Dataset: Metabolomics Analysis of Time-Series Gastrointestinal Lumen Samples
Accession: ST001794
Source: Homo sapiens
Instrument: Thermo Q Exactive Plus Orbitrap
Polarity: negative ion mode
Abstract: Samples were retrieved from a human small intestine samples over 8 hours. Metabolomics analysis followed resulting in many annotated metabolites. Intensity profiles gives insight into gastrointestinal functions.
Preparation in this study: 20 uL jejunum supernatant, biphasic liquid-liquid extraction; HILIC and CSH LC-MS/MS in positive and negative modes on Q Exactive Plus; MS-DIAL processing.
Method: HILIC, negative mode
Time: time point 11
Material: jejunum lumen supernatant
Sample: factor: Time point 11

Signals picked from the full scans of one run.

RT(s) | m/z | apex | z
237 | 236.0553 | 5.0e5 | -
237 | 140.0085 | 2.6e5 | -
238 | 84.0075 | 1.5e5 | -
238 | 144.9218 | 6.3e5 | -
238 | 197.0666 | 9.5e4 | -
238 | 116.9269 | 3.2e5 | -
238 | 140.0085 | 2.9e5 | 1
239 | 168.0287 | 2.6e5 | -
239 | 253.0707 | 2.6e5 | -
240 | 112.9840 | 4.1e5 | -
240 | 198.0758 | 1.6e5 | -
240 | 144.9218 | 6.2e5 | -
241 | 144.9218 | 6.6e5 | -
241 | 89.0228 | 4.2e5 | -
241 | 116.9269 | 3.1e5 | -
241 | 116.9192 | 1.4e5 | -
242 | 112.9840 | 4.2e5 | -
242 | 117.0176 | 4.4e5 | -
243 | 122.0231 | 1.7e5 | 1
244 | 223.0711 | 9.4e4 | -
244 | 84.0075 | 1.2e5 | -
244 | 101.9321 | 2.9e5 | -
245 | 220.0601 | 2.5e5 | 1
245 | 239.0549 | 2.3e5 | -
246 | 89.0228 | 4.0e5 | -
246 | 130.0857 | 1.4e5 | -
246 | 73.0279 | 1.9e5 | -
247 | 65.0129 | 2.3e5 | -
247 | 99.0071 | 1.4e5 | -
247 | 112.9840 | 4.8e5 | -
248 | 73.0279 | 2.2e5 | -
248 | 134.8930 | 2.0e5 | -
248 | 130.0857 | 1.2e5 | -
248 | 144.9218 | 6.6e5 | -
248 | 155.0334 | 2.3e5 | -
248 | 65.0129 | 2.0e5 | -
248 | 311.1675 | 2.0e5 | 1
250 | 65.0129 | 1.8e5 | -
250 | 112.9840 | 4.8e5 | -
250 | 169.0491 | 3.9e5 | 1
250 | 274.0590 | 3.3e5 | 1
250 | 227.0549 | 8.6e4 | -
250 | 98.9375 | 1.2e5 | -
250 | 84.0075 | 1.5e5 | -
250 | 144.9218 | 6.2e5 | -
250 | 112.9840 | 4.7e5 | -
251 | 89.0228 | 4.1e5 | -
251 | 309.0816 | 1.9e5 | 1
251 | 87.0071 | 9.5e4 | -
251 | 137.0228 | 9.8e4 | -
251 | 116.9269 | 3.1e5 | -
252 | 112.9840 | 4.6e5 | 1
252 | 89.0228 | 4.2e5 | -
253 | 144.9218 | 5.7e5 | -
253 | 65.0129 | 1.8e5 | -
253 | 152.0337 | 1.6e5 | 1
253 | 221.9016 | 9.6e4 | -
256 | 144.9218 | 5.5e5 | -
256 | 255.1129 | 3.2e5 | 1
256 | 240.0325 | 1.9e5 | 1
257 | 84.0075 | 1.2e5 | -
257 | 116.9269 | 3.0e5 | -
258 | 191.0547 | 2.9e5 | -
258 | 84.0075 | 1.4e5 | -
258 | 144.9218 | 5.3e5 | -
258 | 112.9840 | 4.4e5 | -
259 | 116.9269 | 2.9e5 | -
259 | 65.0129 | 2.0e5 | -
259 | 165.0177 | 1.6e5 | -
259 | 132.8662 | 2.8e5 | -
259 | 185.0441 | 1.3e5 | 1
260 | 112.9840 | 4.1e5 | -
260 | 215.0548 | 1.2e5 | -
260 | 159.0283 | 1.7e5 | 1
260 | 89.0228 | 7.0e5 | -
260 | 113.0228 | 2.1e5 | -
261 | 185.0208 | 2.5e5 | -
261 | 213.0158 | 2.3e5 | 1
261 | 131.0333 | 1.5e5 | -
261 | 187.0179 | 8.9e4 | -
261 | 61.9868 | 4.7e5 | -
261 | 149.0439 | 2.4e5 | 1
261 | 71.0122 | 1.5e5 | -
262 | 177.0391 | 3.1e5 | 1
262 | 129.0177 | 1.2e5 | -
262 | 201.0755 | 2.6e5 | 1
262 | 211.0711 | 1.3e5 | -
263 | 89.0228 | 7.2e5 | -
264 | 197.0441 | 3.9e5 | -
264 | 181.0491 | 1.8e5 | -
264 | 142.0493 | 2.3e5 | -
264 | 197.0303 | 1.9e5 | -
265 | 89.0228 | 7.1e5 | -
265 | 243.0763 | 3.5e5 | 1
266 | 140.9845 | 1.6e5 | -
266 | 75.0072 | 8.8e4 | -
266 | 65.0129 | 2.0e5 | -
266 | 116.9269 | 2.5e5 | -
267 | 210.0871 | 3.8e5 | 1
267 | 243.0499 | 1.3e5 | -
267 | 197.8065 | 1.4e5 | -
267 | 195.8094 | 1.1e5 | -
268 | 212.0553 | 8.7e4 | 1
268 | 255.0500 | 8.6e4 | 1
268 | 65.0129 | 2.0e5 | -
268 | 273.0607 | 8.9e4 | 1
268 | 112.9839 | 4.0e5 | -
268 | 224.0664 | 3.7e5 | 1
268 | 484.2825 | 1.2e5 | -
269 | 144.9218 | 4.4e5 | 1
269 | 206.0445 | 1.0e5 | -
269 | 134.8935 | 1.0e5 | -
269 | 132.8662 | 3.5e5 | -
269 | 101.9321 | 1.8e5 | -
270 | 75.0071 | 1.8e5 | -
270 | 132.8662 | 3.4e5 | -
270 | 381.9844 | 2.4e5 | 1
270 | 144.9218 | 4.3e5 | -
270 | 258.0469 | 1.8e5 | -
270 | 309.0445 | 8.9e4 | -
270 | 294.9763 | 8.8e4 | -
271 | 644.3648 | 2.9e5 | 1
271 | 65.0129 | 2.1e5 | -
271 | 196.0478 | 1.7e5 | 1
271 | 180.0275 | 8.8e4 | -
271 | 75.0071 | 2.9e5 | -
271 | 178.8137 | 2.5e5 | -
271 | 176.8158 | 1.6e5 | -
271 | 180.8114 | 1.3e5 | -
272 | 259.7303 | 1.1e5 | -
272 | 309.0816 | 9.9e4 | -
272 | 241.7567 | 9.0e4 | -
273 | 238.0763 | 2.6e5 | 2
273 | 285.7066 | 1.1e5 | -
273 | 287.7042 | 8.8e4 | -
273 | 528.2312 | 6.0e5 | 1
274 | 65.0129 | 2.6e5 | -
274 | 85.0027 | 1.0e5 | -
274 | 243.7643 | 1.4e5 | -
274 | 299.6840 | 1.1e5 | -
274 | 178.8426 | 4.9e5 | -
274 | 180.8406 | 4.9e5 | -
274 | 180.8255 | 1.7e5 | -
275 | 303.6800 | 4.2e5 | -
275 | 301.6820 | 3.2e5 | -
275 | 158.8435 | 3.0e5 | -
275 | 162.8394 | 2.9e5 | -
275 | 265.8513 | 1.8e5 | 1
275 | 184.8214 | 1.7e5 | -
275 | 294.6874 | 1.5e5 | -
275 | 375.6034 | 1.3e5 | -
275 | 203.9015 | 1.3e5 | -
275 | 124.9227 | 1.0e5 | -
275 | 331.0116 | 9.4e4 | -
275 | 160.8414 | 5.7e5 | -
275 | 220.7655 | 3.6e5 | -
275 | 296.6855 | 1.8e5 | -
275 | 207.8975 | 1.3e5 | -
275 | 177.8681 | 1.2e5 | -
275 | 327.0935 | 9.4e4 | -
275 | 298.6840 | 9.0e4 | -
275 | 182.8235 | 3.3e5 | -
275 | 205.8995 | 2.3e5 | -
275 | 331.6539 | 1.5e5 | -
275 | 329.6561 | 1.3e5 | -
275 | 126.9207 | 1.1e5 | -
275 | 373.6055 | 9.5e4 | -
276 | 61.9868 | 2.4e5 | -
276 | 305.6780 | 2.1e5 | -
276 | 267.8494 | 1.6e5 | 1
276 | 226.0345 | 1.5e5 | 1
276 | 250.7377 | 1.1e5 | -
276 | 531.2535 | 9.3e4 | 1
276 | 224.7616 | 6.0e5 | -
276 | 351.0920 | 3.9e5 | 1
276 | 256.9656 | 2.5e5 | 1
276 | 385.0126 | 1.5e5 | 1
276 | 226.7597 | 1.5e5 | -
276 | 345.7176 | 8.8e4 | -
276 | 270.9450 | 2.5e5 | 1
276 | 177.0390 | 1.4e5 | -
276 | 223.0447 | 1.3e5 | 1
276 | 159.0284 | 1.1e5 | -
276 | 261.9744 | 8.9e4 | -
276 | 263.9724 | 8.7e4 | -
277 | 492.3314 | 1.4e5 | -
278 | 65.0129 | 2.3e5 | -
278 | 257.7325 | 1.1e5 | -
278 | 168.0321 | 7.2e5 | 1
278 | 241.7568 | 9.0e4 | -
278 | 228.0535 | 6.2e5 | 1
278 | 115.9190 | 4.6e5 | -
279 | 176.8158 | 2.5e5 | -
279 | 145.0490 | 1.2e5 | -
279 | 203.9959 | 1.1e5 | -
280 | 178.8137 | 4.1e5 | -
280 | 180.8115 | 1.9e5 | -
280 | 101.9321 | 1.5e5 | -
280 | 204.0864 | 1.2e5 | -
280 | 326.1022 | 5.2e5 | 1
280 | 197.8066 | 9.0e4 | -
281 | 115.9191 | 5.1e5 | -
281 | 112.9840 | 4.3e5 | -
281 | 355.1233 | 3.4e5 | 1
281 | 243.0497 | 2.6e5 | 1
281 | 277.1183 | 2.2e5 | 1
282 | 345.0946 | 8.9e4 | 1
282 | 115.9191 | 4.8e5 | -
282 | 140.9845 | 9.5e4 | -
283 | 116.9269 | 3.0e5 | -
283 | 226.9952 | 2.3e5 | 1
283 | 238.0764 | 3.8e5 | 2
283 | 199.0459 | 1.1e5 | -
283 | 465.3203 | 1.3e5 | -
283 | 249.0969 | 2.3e5 | 1
284 | 61.9868 | 4.9e5 | -
284 | 341.1076 | 2.7e5 | 1
284 | 309.0817 | 2.5e5 | 1
284 | 205.0429 | 9.6e4 | -
284 | 331.0792 | 8.7e4 | -
284 | 134.8635 | 5.2e5 | -
284 | 171.0396 | 2.5e5 | 1
284 | 136.8615 | 2.0e5 | -
285 | 132.8662 | 6.9e5 | -
285 | 331.1400 | 8.9e4 | -
285 | 115.0192 | 1.7e5 | -
285 | 367.1163 | 9.0e4 | -
286 | 132.8662 | 5.6e5 | -
286 | 377.1337 | 1.5e5 | 1
286 | 132.8662 | 5.3e5 | -
286 | 112.9839 | 3.3e5 | -
286 | 144.9218 | 2.2e5 | -
286 | 557.3135 | 1.1e5 | 1
288 | 587.3680 | 9.9e4 | 1
288 | 75.0071 | 8.8e4 | -
288 | 191.0182 | 1.6e5 | -
288 | 88.0387 | 1.2e5 | -
289 | 512.3047 | 1.7e5 | -
289 | 589.2322 | 1.6e5 | -
289 | 199.0598 | 1.3e5 | -
290 | 250.0709 | 1.8e5 | -
291 | 112.3268 | 6.3e5 | -
291 | 445.0701 | 1.6e5 | -
291 | 485.2850 | 1.4e5 | -
291 | 450.9324 | 1.3e5 | -
291 | 99.7362 | 9.8e4 | -
291 | 112.3293 | 2.8e5 | -
291 | 445.6989 | 1.2e5 | -
291 | 590.2344 | 9.2e4 | -
291 | 112.5776 | 8.8e4 | -
292 | 540.3346 | 5.7e5 | 1
292 | 449.4900 | 2.1e5 | -
292 | 546.2022 | 8.9e4 | -
292 | 186.0393 | 3.4e5 | -
292 | 511.3004 | 6.0e5 | -
292 | 484.2814 | 5.5e5 | -
292 | 449.3452 | 3.6e5 | -
292 | 448.2470 | 3.2e5 | -
292 | 486.2778 | 1.5e5 | -
292 | 231.0503 | 9.9e4 | -
293 | 88.0388 | 2.4e5 | -
293 | 100.9319 | 6.2e5 | -
293 | 557.3133 | 1.1e5 | -
294 | 65.0129 | 2.6e5 | -
294 | 235.0811 | 1.1e5 | -
295 | 538.3198 | 2.2e5 | -
295 | 112.0800 | 9.6e4 | -
295 | 516.2912 | 1.8e5 | -
295 | 448.1310 | 7.4e5 | 1
295 | 446.2899 | 7.3e5 | 1
295 | 100.9320 | 6.4e5 | -
295 | 548.2308 | 3.1e5 | 1
295 | 112.2025 | 8.8e4 | -
295 | 257.0655 | 8.7e4 | -
295 | 112.0740 | 8.6e4 | -
295 | 448.3524 | 4.6e5 | -
295 | 445.6999 | 1.6e5 | -
295 | 450.9334 | 1.6e5 | -
297 | 449.4905 | 1.7e5 | -
297 | 449.3558 | 1.3e5 | -
297 | 231.0503 | 1.3e5 | -
297 | 85.0027 | 9.2e4 | -
297 | 448.4902 | 3.6e5 | -
297 | 200.0550 | 2.3e5 | -
297 | 543.2267 | 1.0e5 | -
297 | 540.3346 | 4.6e5 | 1
298 | 448.2370 | 1.2e5 | -
298 | 215.0085 | 1.1e5 | -
298 | 449.2613 | 9.6e4 | -
298 | 421.0439 | 1.1e5 | -
299 | 339.0915 | 1.6e5 | -
299 | 448.4887 | 2.3e5 | -
299 | 448.4679 | 1.8e5 | -
299 | 100.9320 | 5.7e5 | -
299 | 65.0129 | 3.1e5 | -
300 | 61.9868 | 1.3e5 | -
300 | 100.9320 | 6.7e5 | -
300 | 323.0972 | 2.1e5 | -
300 | 538.3193 | 1.9e5 | 1
301 | 294.6182 | 6.2e5 | 2
301 | 590.2448 | 1.4e5 | 1
301 | 241.0706 | 3.5e5 | -
301 | 167.8351 | 8.7e4 | -
301 | 423.2851 | 1.7e5 | 1
302 | 301.6261 | 3.7e5 | 2
302 | 261.0870 | 1.3e5 | 1
302 | 185.0441 | 8.9e4 | -
302 | 115.9191 | 2.9e5 | -
302 | 323.6210 | 2.2e5 | 2
303 | 100.9320 | 6.7e5 | -
303 | 281.0867 | 2.4e5 | -
303 | 555.2977 | 1.9e5 | 1
303 | 531.2979 | 1.6e5 | -
303 | 365.1130 | 1.6e5 | -
303 | 61.9868 | 1.6e5 | -
304 | 538.2826 | 1.8e5 | 1
304 | 227.1025 | 9.5e4 | -
304 | 268.6376 | 2.0e5 | 2
305 | 190.0495 | 2.2e5 | -
305 | 165.0177 | 2.1e5 | 1
305 | 295.1199 | 1.8e5 | -
305 | 212.0552 | 1.4e5 | 1
305 | 465.2841 | 8.6e4 | 1
305 | 301.6261 | 3.9e5 | 2
305 | 65.0129 | 2.3e5 | -
305 | 132.8662 | 7.5e5 | -
305 | 100.9320 | 6.8e5 | -
305 | 134.8634 | 5.0e5 | -
305 | 112.9840 | 3.3e5 | -
305 | 136.8615 | 2.0e5 | -
306 | 61.9868 | 2.2e5 | -
306 | 333.0927 | 1.9e5 | 1
306 | 115.0192 | 1.5e5 | -
306 | 306.0567 | 2.9e5 | 1
306 | 116.9269 | 2.5e5 | -
306 | 139.0054 | 1.3e5 | -
306 | 111.0183 | 1.3e5 | -
306 | 692.3750 | 1.1e5 | 1
306 | 479.3001 | 9.7e4 | 1
306 | 267.6297 | 1.3e5 | 2
307 | 115.0688 | 5.5e5 | -
307 | 103.0020 | 3.6e5 | -
307 | 555.2977 | 2.1e5 | 1
307 | 323.6210 | 2.0e5 | 2
307 | 536.2668 | 1.9e5 | 1
307 | 224.0551 | 1.4e5 | -
307 | 754.3207 | 9.7e4 | 1
307 | 328.0773 | 9.3e4 | -
307 | 245.0767 | 1.0e5 | -
308 | 291.0824 | 9.3e4 | -
308 | 510.7530 | 1.3e5 | 1
308 | 143.0332 | 1.4e5 | -
308 | 182.0444 | 2.0e5 | 1
308 | 257.0656 | 1.1e5 | -
309 | 224.0607 | 2.7e5 | 2
310 | 504.3316 | 1.5e5 | 1
311 | 132.8662 | 6.5e5 | -
311 | 204.0864 | 1.3e5 | 1
311 | 227.0549 | 9.7e4 | 1
311 | 253.0635 | 8.6e4 | 2
311 | 61.9868 | 1.7e5 | -
311 | 115.0192 | 1.5e5 | -
312 | 156.0650 | 7.2e5 | 1
312 | 446.2897 | 3.9e5 | 1
313 | 281.0867 | 3.1e5 | 1
313 | 65.0129 | 1.9e5 | -
313 | 61.9868 | 1.8e5 | -
313 | 235.0812 | 9.0e4 | -
313 | 132.8662 | 6.6e5 | -
314 | 140.9844 | 8.4e4 | -
314 | 225.0684 | 1.5e5 | -
314 | 132.8662 | 7.1e5 | -
314 | 236.0553 | 3.6e5 | -
314 | 115.0192 | 1.6e5 | -
314 | 191.0547 | 1.0e5 | -
314 | 271.0580 | 1.0e5 | -
314 | 160.9339 | 8.7e4 | -
314 | 494.2570 | 8.5e4 | 1
315 | 100.9320 | 5.3e5 | -
315 | 639.4095 | 9.3e4 | 1
316 | 132.8662 | 7.2e5 | -
316 | 100.9320 | 5.3e5 | -
316 | 524.2670 | 3.0e5 | 1
316 | 239.0549 | 1.1e5 | -
317 | 132.8662 | 6.5e5 | -
317 | 100.9320 | 5.1e5 | -
317 | 225.0582 | 9.0e4 | 2
318 | 160.8404 | 1.9e5 | -
318 | 162.8375 | 1.8e5 | -
318 | 511.2562 | 7.1e5 | -
318 | 128.0665 | 4.0e5 | -
318 | 128.0696 | 1.9e5 | -
318 | 512.4768 | 1.7e5 | 1
318 | 232.0581 | 1.3e5 | -
318 | 134.8930 | 1.3e5 | -
318 | 128.3173 | 1.3e5 | -
318 | 512.0451 | 1.1e5 | -
318 | 300.6364 | 9.9e4 | 2
319 | 254.6219 | 3.8e5 | 2
319 | 116.0238 | 9.4e4 | -
